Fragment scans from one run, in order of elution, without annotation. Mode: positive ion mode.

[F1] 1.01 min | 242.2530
70.067 (0.081)
80.053 (0.047)
82.067 (0.061)
83.966 (0.051)
84.048 (1.000)
85.049 (0.102)
86.099 (0.374)
87.959 (0.050)
88.078 (0.190)
91.058 (0.221)
96.050 (0.069)
98.063 (0.334)
103.057 (0.327)
106.068 (0.085)
111.048 (0.086)
115.056 (0.066)
120.083 (0.496)
126.058 (0.092)
132.105 (0.061)
134.063 (0.083)
135.068 (0.045)
137.075 (0.065)
144.083 (0.065)
150.057 (0.053)
151.054 (0.044)
153.073 (0.089)
154.077 (0.329)
170.103 (0.064)

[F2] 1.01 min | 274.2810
70.068 (0.069)
84.047 (0.178)
88.079 (0.065)
91.057 (0.053)
102.094 (0.072)
103.056 (0.166)
106.089 (0.056)
120.085 (1.000)
121.088 (0.057)
186.094 (0.071)
256.267 (0.081)
274.279 (0.097)

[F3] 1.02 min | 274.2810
84.047 (0.306)
88.079 (0.067)
91.058 (0.077)
97.033 (0.041)
100.115 (0.042)
102.092 (0.082)
103.058 (0.177)
106.091 (0.057)
107.052 (0.042)
120.084 (1.000)
212.246 (0.044)
256.267 (0.054)
274.278 (0.118)

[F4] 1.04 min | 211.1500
70.068 (1.000)
71.070 (0.082)
72.046 (0.085)
82.069 (0.046)
86.100 (0.180)
94.070 (0.054)
97.080 (0.073)
98.064 (0.375)
99.065 (0.086)
110.063 (0.057)
125.074 (0.091)
137.075 (0.074)
138.131 (0.256)
139.134 (0.043)
140.051 (0.057)
153.070 (0.052)
154.078 (0.260)

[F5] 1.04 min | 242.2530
70.069 (0.381)
84.047 (0.810)
86.099 (0.288)
88.079 (0.109)
91.057 (0.245)
98.063 (0.396)
99.049 (0.041)
103.058 (0.364)
105.073 (0.046)
106.064 (0.047)
109.099 (0.046)
111.010 (0.040)
111.048 (0.070)
114.057 (0.041)
115.057 (0.056)
120.085 (1.000)
124.076 (0.098)
125.082 (0.045)
126.058 (0.136)
130.067 (0.168)
137.075 (0.048)
144.070 (0.042)
151.050 (0.056)
152.061 (0.075)
153.071 (0.286)
154.076 (0.530)
172.118 (0.066)

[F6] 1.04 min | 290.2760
88.079 (1.000)
118.089 (0.128)
242.253 (0.754)
243.256 (0.122)

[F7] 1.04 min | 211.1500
70.068 (1.000)
71.071 (0.051)
72.049 (0.063)
82.066 (0.050)
86.101 (0.158)
94.067 (0.046)
96.080 (0.042)
98.063 (0.503)
110.064 (0.058)
112.032 (0.040)
113.110 (0.042)
114.094 (0.143)
125.074 (0.091)
126.084 (0.043)
127.086 (0.044)
137.073 (0.083)
138.131 (0.493)
140.049 (0.076)
141.064 (0.047)
153.068 (0.224)
154.077 (0.398)
168.085 (0.045)
183.158 (0.040)

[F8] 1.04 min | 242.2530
70.067 (0.317)
79.058 (0.048)
80.053 (0.049)
84.047 (0.719)
86.100 (0.217)
87.102 (0.045)
88.078 (0.130)
91.059 (0.213)
93.072 (0.098)
97.045 (0.064)
98.063 (0.513)
103.057 (0.420)
112.032 (0.065)
115.058 (0.071)
120.084 (1.000)
121.088 (0.080)
125.074 (0.044)
126.059 (0.143)
126.079 (0.051)
130.071 (0.056)
134.063 (0.073)
137.074 (0.151)
151.055 (0.129)
152.061 (0.233)
153.069 (0.204)
154.079 (0.568)
170.101 (0.060)
198.068 (0.062)

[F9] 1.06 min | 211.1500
70.068 (1.000)
71.071 (0.055)
72.046 (0.077)
86.100 (0.180)
96.084 (0.040)
98.063 (0.453)
110.063 (0.062)
114.094 (0.081)
137.076 (0.098)
138.132 (0.289)
139.133 (0.055)
153.071 (0.148)
154.077 (0.317)
170.158 (0.053)
211.151 (0.048)

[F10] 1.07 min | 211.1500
70.068 (1.000)
71.070 (0.041)
72.048 (0.066)
86.100 (0.174)
96.084 (0.045)
98.063 (0.596)
99.063 (0.048)
112.029 (0.062)
114.095 (0.074)
125.075 (0.068)
137.073 (0.046)
138.131 (0.330)
153.070 (0.085)
154.076 (0.221)
155.082 (0.043)
167.068 (0.055)

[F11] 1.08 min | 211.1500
70.068 (1.000)
72.048 (0.082)
86.099 (0.122)
96.081 (0.043)
98.063 (0.583)
110.064 (0.058)
114.094 (0.107)
138.131 (0.318)
153.071 (0.106)
154.078 (0.172)
167.072 (0.045)

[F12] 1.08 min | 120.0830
77.042 (1.000)
78.044 (0.041)
79.045 (0.040)
91.058 (0.274)
92.062 (0.065)
102.048 (0.121)
103.057 (0.372)
120.084 (0.044)

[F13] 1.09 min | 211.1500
68.052 (0.069)
70.068 (1.000)
72.049 (0.127)
80.052 (0.072)
82.066 (0.092)
86.099 (0.214)
98.063 (0.542)
99.069 (0.066)
110.062 (0.052)
112.031 (0.046)
114.093 (0.158)
122.082 (0.040)
125.076 (0.076)
137.079 (0.042)
138.130 (0.388)
140.053 (0.059)
153.071 (0.122)
154.076 (0.175)
167.060 (0.050)
168.082 (0.064)
183.155 (0.089)
211.147 (0.047)

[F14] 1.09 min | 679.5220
100.115 (0.316)
101.115 (0.046)
111.047 (0.058)
128.073 (0.049)
139.089 (0.043)
140.075 (0.038)
182.159 (0.322)
209.169 (0.755)
210.154 (0.944)
211.157 (0.097)
226.195 (0.115)
227.182 (0.057)
228.165 (0.062)
309.257 (0.047)
326.285 (0.200)
336.231 (0.126)
337.218 (0.055)
343.314 (0.072)
435.339 (0.139)
436.325 (0.066)
452.367 (0.117)
453.358 (0.081)
552.458 (0.097)
553.454 (0.045)
661.510 (0.139)
662.512 (0.043)
679.521 (1.000)

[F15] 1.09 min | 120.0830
77.041 (1.000)
78.043 (0.066)
80.052 (0.129)
91.057 (0.484)
93.076 (0.061)
103.058 (0.581)
104.060 (0.059)
117.059 (0.063)

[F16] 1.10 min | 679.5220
100.115 (0.354)
111.048 (0.045)
128.073 (0.042)
139.089 (0.073)
140.075 (0.059)
182.158 (0.305)
209.169 (0.675)
210.154 (0.958)
211.155 (0.075)
226.196 (0.117)
227.182 (0.082)
228.164 (0.068)
309.255 (0.056)
326.286 (0.165)
336.235 (0.189)
337.222 (0.042)
343.312 (0.074)
435.342 (0.135)
436.329 (0.076)
452.367 (0.144)
453.357 (0.091)
552.459 (0.110)
553.457 (0.047)
661.511 (0.147)
662.516 (0.067)
679.521 (1.000)

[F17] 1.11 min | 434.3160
79.056 (0.150)
80.053 (0.166)
81.074 (0.217)
84.049 (0.183)
86.062 (0.164)
86.100 (0.134)
91.056 (0.191)
93.072 (0.303)
94.071 (0.176)
95.087 (0.579)
97.028 (0.158)
97.105 (0.179)
107.089 (0.199)
109.104 (0.195)
120.085 (0.404)
125.076 (0.173)
135.120 (0.142)
136.080 (0.150)
145.010 (0.134)
160.080 (0.144)
188.994 (0.242)
278.292 (0.257)
280.303 (0.140)
290.292 (0.614)
296.294 (0.140)
308.303 (1.000)
309.306 (0.242)
326.310 (0.524)

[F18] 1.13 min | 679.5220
100.115 (0.373)
139.088 (0.082)
182.157 (0.258)
209.168 (0.671)
210.153 (0.987)
211.156 (0.126)
226.198 (0.110)
227.185 (0.091)
228.163 (0.064)
309.265 (0.058)
326.285 (0.148)
336.234 (0.163)
337.223 (0.087)
435.343 (0.088)
436.328 (0.051)
452.366 (0.174)
453.358 (0.074)
552.458 (0.096)
569.476 (0.041)
661.507 (0.159)
662.529 (0.046)
679.521 (1.000)

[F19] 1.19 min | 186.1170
84.049 (1.000)
85.051 (0.214)
85.058 (0.048)
87.022 (0.060)
95.071 (0.071)
99.049 (0.055)
102.060 (0.045)
112.075 (0.045)
115.002 (0.131)
116.056 (0.041)
116.065 (0.045)
117.070 (0.046)
127.050 (0.043)
128.066 (0.101)
128.075 (0.041)
130.052 (0.249)
130.068 (0.109)
133.014 (0.076)
133.026 (0.058)
140.065 (0.041)
141.060 (0.045)
143.077 (0.045)
144.078 (0.053)
154.079 (0.055)
167.070 (0.055)

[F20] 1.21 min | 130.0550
77.041 (0.055)
81.049 (0.067)
84.047 (1.000)
85.055 (0.070)
91.055 (0.119)
98.961 (0.055)
103.060 (0.072)
127.059 (0.114)

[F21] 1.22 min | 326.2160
168.084 (1.000)
169.089 (0.143)
170.100 (0.156)
212.148 (0.598)
213.151 (0.096)
282.151 (0.114)
326.217 (0.173)

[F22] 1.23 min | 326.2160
168.084 (1.000)
169.089 (0.189)
170.098 (0.160)
212.148 (0.747)
213.151 (0.088)
282.154 (0.086)
326.217 (0.231)

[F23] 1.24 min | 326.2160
167.076 (0.047)
168.084 (1.000)
169.088 (0.119)
170.100 (0.151)
212.148 (0.742)
213.149 (0.096)
282.153 (0.105)
326.215 (0.252)

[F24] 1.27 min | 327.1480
70.069 (0.098)
168.084 (1.000)
169.091 (0.165)
170.100 (0.215)
171.104 (0.047)
209.876 (0.216)
212.147 (0.843)
213.150 (0.136)
227.096 (0.122)
227.889 (0.091)
282.156 (0.216)
283.158 (0.050)

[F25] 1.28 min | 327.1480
70.068 (0.069)
137.083 (0.040)
140.053 (0.080)
167.081 (0.054)
168.084 (1.000)
169.087 (0.113)
170.099 (0.217)
182.091 (0.046)
209.879 (0.181)
212.148 (0.511)
213.150 (0.061)
227.094 (0.125)
227.891 (0.115)
264.072 (0.044)
282.154 (0.181)
327.151 (0.070)

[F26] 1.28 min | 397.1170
73.068 (1.000)
86.102 (0.433)
91.057 (0.489)
101.062 (0.719)
105.072 (0.298)
113.016 (0.709)
123.049 (0.298)
125.075 (0.354)
136.078 (0.315)
141.065 (0.298)
145.054 (0.323)
151.032 (0.938)
167.077 (0.326)
178.152 (0.421)
185.997 (0.730)
198.067 (0.506)
198.157 (0.332)
207.100 (0.584)
209.077 (0.388)
210.094 (0.315)
211.058 (0.596)
222.109 (0.303)
234.123 (0.494)
253.063 (0.562)
292.072 (0.551)
295.084 (0.326)
299.145 (0.376)
318.858 (0.601)

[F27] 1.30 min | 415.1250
73.069 (0.424)
86.101 (0.199)
87.043 (0.206)
97.039 (0.301)
105.074 (0.102)
110.097 (0.154)
115.079 (0.229)
120.077 (0.100)
126.084 (0.093)
133.037 (0.104)
140.106 (0.117)
145.056 (0.671)
148.107 (0.121)
153.025 (0.123)
154.080 (0.139)
167.121 (0.115)
180.062 (0.106)
190.034 (0.225)
199.032 (0.169)
203.148 (0.600)
219.179 (1.000)
220.187 (0.104)
221.075 (0.130)
231.088 (0.108)
237.087 (0.104)
256.114 (0.193)
266.164 (0.141)
343.078 (0.119)

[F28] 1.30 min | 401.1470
55.056 (0.104)
70.959 (0.093)
73.069 (0.131)
86.063 (0.107)
95.046 (0.145)
97.068 (0.065)
98.097 (0.090)
101.061 (0.299)
103.052 (0.077)
116.042 (0.086)
120.075 (0.063)
127.041 (0.066)
129.075 (0.104)
137.066 (0.072)
141.074 (0.077)
142.086 (0.185)
143.078 (0.066)
145.052 (1.000)
148.080 (0.067)
151.039 (0.135)
154.079 (0.104)
195.054 (0.079)
209.120 (0.103)
253.028 (0.107)
257.023 (0.079)
285.101 (0.105)
328.137 (0.074)
344.863 (0.065)

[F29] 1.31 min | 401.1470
122.033 (0.053)
132.081 (0.082)
145.052 (1.000)
146.060 (0.053)
151.042 (0.389)
152.986 (0.094)
157.094 (0.064)
159.062 (0.043)
163.063 (0.118)
164.072 (0.061)
165.078 (0.052)
175.081 (0.071)
183.099 (0.056)
185.045 (0.221)
198.036 (0.043)
199.100 (0.048)
207.092 (0.048)
210.076 (0.046)
211.092 (0.046)
232.119 (0.073)
236.138 (0.047)
240.087 (0.101)
241.147 (0.050)
256.091 (0.054)
257.023 (0.054)
257.036 (0.071)
325.089 (0.055)
329.081 (0.132)

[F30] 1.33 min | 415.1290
73.065 (0.319)
73.073 (0.166)
81.042 (0.079)
91.060 (0.094)
95.091 (0.087)
101.064 (0.074)
110.037 (0.106)
115.077 (0.118)
115.151 (0.094)
116.061 (0.092)
120.083 (0.091)
121.103 (0.094)
128.108 (0.079)
132.102 (0.110)
145.052 (0.534)
149.019 (0.075)
159.094 (0.090)
172.007 (0.083)
175.052 (0.091)
199.024 (0.292)
199.063 (0.072)
203.143 (0.396)
219.180 (1.000)
220.181 (0.091)
227.145 (0.068)
260.114 (0.076)
309.152 (0.103)
356.292 (0.170)

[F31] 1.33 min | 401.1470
123.047 (0.089)
127.044 (0.042)
138.057 (0.048)
138.088 (0.041)
139.038 (0.056)
145.053 (1.000)
146.054 (0.076)
151.041 (0.255)
163.056 (0.064)
176.916 (0.043)
185.045 (0.144)
199.098 (0.043)
199.967 (0.062)
213.043 (0.098)
213.076 (0.044)
257.036 (0.049)
257.092 (0.059)
272.201 (0.049)

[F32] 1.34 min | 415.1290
65.035 (0.051)
73.070 (0.215)
81.038 (0.089)
85.031 (0.049)
97.071 (0.063)
100.044 (0.062)
103.061 (0.050)
113.037 (0.050)
120.081 (0.060)
129.074 (0.052)
132.052 (0.102)
145.055 (0.359)
171.070 (0.079)
178.128 (0.062)
183.112 (0.063)
184.122 (0.099)
199.015 (0.069)
199.033 (0.151)
203.136 (0.085)
203.149 (0.188)
208.098 (0.055)
219.178 (1.000)
219.207 (0.091)
228.106 (0.080)
239.136 (0.062)
241.094 (0.061)
299.104 (0.062)
343.067 (0.143)

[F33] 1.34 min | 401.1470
73.067 (0.335)
101.064 (0.142)
123.045 (0.108)
138.058 (0.040)
139.042 (0.046)
145.053 (1.000)
151.041 (0.173)
185.048 (0.085)
213.044 (0.078)
258.106 (0.043)

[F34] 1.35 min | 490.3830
60.045 (0.130)
79.056 (0.104)
81.074 (0.092)
86.990 (0.092)
91.057 (0.173)
95.089 (0.498)
107.089 (0.067)
111.968 (0.186)
116.074 (0.104)
120.084 (0.154)
121.103 (0.077)
135.122 (0.099)
147.120 (0.124)
179.018 (0.072)
198.038 (0.074)
216.109 (0.093)
227.147 (0.068)
245.062 (0.067)
280.297 (0.164)
290.289 (0.463)
296.303 (0.152)
308.299 (1.000)
309.299 (0.176)
326.314 (0.425)
327.365 (0.068)
344.336 (0.221)
415.215 (0.106)
428.188 (0.110)

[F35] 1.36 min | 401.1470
123.047 (0.117)
139.042 (0.057)
145.054 (1.000)
146.055 (0.067)
151.041 (0.302)
153.061 (0.072)
154.068 (0.081)
156.961 (0.049)
185.044 (0.234)
189.071 (0.066)
213.040 (0.097)
257.027 (0.052)
285.098 (0.112)

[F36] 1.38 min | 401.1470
123.045 (0.140)
145.054 (1.000)
146.055 (0.129)
151.040 (0.230)
185.045 (0.066)
213.035 (0.122)
257.026 (0.046)
260.112 (0.049)
329.094 (0.110)

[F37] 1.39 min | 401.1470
73.068 (0.212)
101.061 (0.176)
103.058 (0.056)
115.045 (0.055)
117.056 (0.078)
120.082 (0.071)
121.082 (0.081)
138.056 (0.041)
145.054 (1.000)
147.058 (0.068)
151.043 (0.200)
158.879 (0.058)
171.023 (0.048)
185.048 (0.137)
186.047 (0.042)
186.096 (0.044)
205.096 (0.064)
217.022 (0.059)
254.215 (0.042)
257.105 (0.042)
285.100 (0.126)

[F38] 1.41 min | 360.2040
73.066 (0.044)
77.041 (0.072)
79.057 (0.194)
84.048 (0.071)
103.057 (0.703)
104.060 (0.123)
105.070 (0.061)
107.052 (0.181)
114.058 (0.050)
131.050 (0.081)
145.055 (0.052)
154.066 (0.049)
168.085 (0.710)
169.090 (0.145)
170.101 (0.161)
182.099 (0.132)
212.148 (1.000)
213.153 (0.084)
316.140 (0.068)
360.200 (0.321)

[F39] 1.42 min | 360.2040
77.041 (0.093)
79.058 (0.091)
103.058 (0.532)
105.072 (0.043)
107.053 (0.160)
131.052 (0.061)
168.084 (0.596)
169.091 (0.138)
170.100 (0.102)
182.099 (0.074)
212.148 (1.000)
213.150 (0.162)
316.140 (0.075)
360.204 (0.259)

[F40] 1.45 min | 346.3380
135.122 (0.064)
266.287 (0.084)
280.302 (0.224)
281.309 (0.055)
282.317 (0.392)
283.321 (0.065)
284.296 (0.051)
292.304 (0.543)
293.313 (0.147)
298.314 (0.620)
299.320 (0.077)
310.313 (1.000)
311.318 (0.149)
328.326 (0.140)
346.335 (0.069)

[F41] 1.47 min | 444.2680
83.053 (0.072)
88.024 (0.375)
88.043 (0.084)
90.022 (0.080)
91.033 (0.062)
99.963 (0.061)
105.069 (0.061)
105.081 (0.043)
110.071 (0.080)
116.057 (0.653)
120.083 (0.059)
125.032 (0.069)
132.083 (0.055)
135.081 (0.054)
146.066 (0.047)
149.029 (0.062)
150.019 (0.061)
188.984 (0.062)
195.061 (0.110)
212.169 (0.051)
221.039 (0.062)
224.111 (0.047)
235.209 (0.066)
237.089 (0.055)
265.108 (0.079)
278.291 (0.068)
302.144 (0.047)
444.267 (1.000)

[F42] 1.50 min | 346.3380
105.075 (0.138)
120.083 (0.225)
121.105 (0.136)
135.122 (0.116)
139.085 (0.104)
149.061 (0.109)
155.090 (0.204)
165.058 (0.184)
174.097 (0.127)
184.083 (0.111)
186.090 (0.132)
195.111 (0.109)
197.095 (0.179)
234.956 (0.141)
252.280 (0.143)
268.302 (0.324)
268.318 (0.183)
280.302 (0.302)
282.315 (0.343)
283.322 (0.179)
288.898 (0.250)
292.304 (0.683)
293.304 (0.204)
298.315 (0.964)
299.323 (0.132)
310.312 (1.000)
311.316 (0.211)
330.329 (0.109)

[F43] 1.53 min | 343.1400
71.088 (0.052)
81.036 (0.269)
81.066 (0.042)
84.047 (0.049)
93.067 (0.119)
95.089 (0.241)
99.010 (0.044)
99.048 (0.056)
109.107 (0.163)
124.046 (0.044)
127.043 (0.067)
132.050 (0.051)
137.060 (0.043)
150.069 (0.079)
153.120 (0.068)
157.084 (0.053)
168.085 (0.046)
183.180 (0.195)
240.237 (1.000)
241.246 (0.137)
280.297 (0.131)
292.307 (0.103)
298.309 (0.060)

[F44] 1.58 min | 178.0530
65.042 (0.041)
77.041 (0.204)
79.055 (0.043)
80.055 (0.043)
81.033 (0.050)
89.041 (0.084)
93.039 (0.058)
95.071 (0.057)
98.976 (0.046)
104.058 (0.067)
107.064 (0.046)
110.060 (0.041)
113.044 (0.045)
114.059 (0.069)
121.059 (0.048)
125.055 (0.063)
130.069 (0.048)
132.048 (1.000)
133.030 (0.045)
133.055 (0.296)
140.049 (0.046)
152.070 (0.117)
154.050 (0.046)
160.045 (0.123)
175.049 (0.041)

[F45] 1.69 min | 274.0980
81.035 (0.338)
84.047 (0.974)
91.058 (0.155)
98.979 (0.309)
99.050 (0.365)
104.053 (0.175)
115.961 (0.262)
118.068 (0.201)
127.059 (0.149)
128.058 (0.160)
130.069 (0.516)
132.052 (0.292)
132.908 (1.000)
133.917 (0.985)
143.073 (0.343)
148.082 (0.213)
149.913 (0.667)
150.921 (0.396)
151.928 (0.181)
154.067 (0.169)
167.081 (0.265)
167.918 (0.179)
167.928 (0.214)
168.933 (0.238)
184.075 (0.233)
196.201 (0.152)
202.089 (0.233)
230.060 (0.169)

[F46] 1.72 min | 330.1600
73.068 (0.133)
84.048 (1.000)
101.063 (0.156)
130.053 (0.061)

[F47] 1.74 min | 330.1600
73.068 (0.120)
84.048 (1.000)
85.049 (0.043)
101.063 (0.115)
130.053 (0.069)

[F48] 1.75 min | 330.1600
113.095 (0.102)
115.081 (0.152)
116.070 (0.087)
117.073 (0.124)
121.032 (0.254)
123.041 (0.391)
130.053 (1.000)
131.078 (0.122)
133.980 (0.090)
138.052 (0.070)
142.983 (0.082)
143.097 (0.137)
145.054 (0.284)
149.910 (0.134)
150.059 (0.211)
153.068 (0.097)
156.102 (0.139)
166.007 (0.082)
169.068 (0.082)
195.900 (0.104)
197.108 (0.085)
228.097 (0.137)
234.979 (0.082)
244.110 (0.109)
246.070 (0.134)
254.084 (0.085)
286.109 (0.112)
289.848 (0.082)

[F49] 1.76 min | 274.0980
69.039 (0.094)
81.035 (0.166)
84.048 (0.128)
89.942 (0.269)
93.073 (0.119)
111.005 (0.211)
113.970 (0.233)
116.071 (0.060)
121.035 (0.070)
132.908 (0.850)
133.917 (1.000)
140.059 (0.063)
148.926 (0.103)
149.910 (0.924)
150.918 (0.379)
151.913 (0.093)
151.932 (0.329)
156.084 (0.347)
165.909 (0.092)
165.935 (0.153)
166.091 (0.063)
167.925 (0.269)
168.934 (0.094)
175.097 (0.072)
191.949 (0.065)
192.943 (0.070)
195.926 (0.130)
217.858 (0.067)

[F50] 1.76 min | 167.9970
65.043 (0.066)
66.041 (0.045)
71.932 (0.140)
72.941 (0.150)
77.043 (0.074)
78.035 (0.053)
80.052 (0.113)
86.944 (0.050)
92.053 (0.080)
94.032 (0.478)
95.037 (0.051)
96.964 (0.257)
108.006 (0.160)
109.006 (0.072)
109.014 (0.255)
122.026 (0.086)
123.025 (0.060)
124.027 (0.167)
134.009 (0.087)
135.017 (1.000)
136.025 (0.199)

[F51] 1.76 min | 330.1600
73.066 (0.112)
84.048 (1.000)
85.051 (0.043)
101.063 (0.119)
145.050 (0.041)

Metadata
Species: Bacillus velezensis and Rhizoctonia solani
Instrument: Xevo G2 Q-Tof
Preparation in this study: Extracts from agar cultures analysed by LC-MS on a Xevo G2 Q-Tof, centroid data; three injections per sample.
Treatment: co-culture with R. solani
Setting: co-culture zone, pathogen side
Dataset: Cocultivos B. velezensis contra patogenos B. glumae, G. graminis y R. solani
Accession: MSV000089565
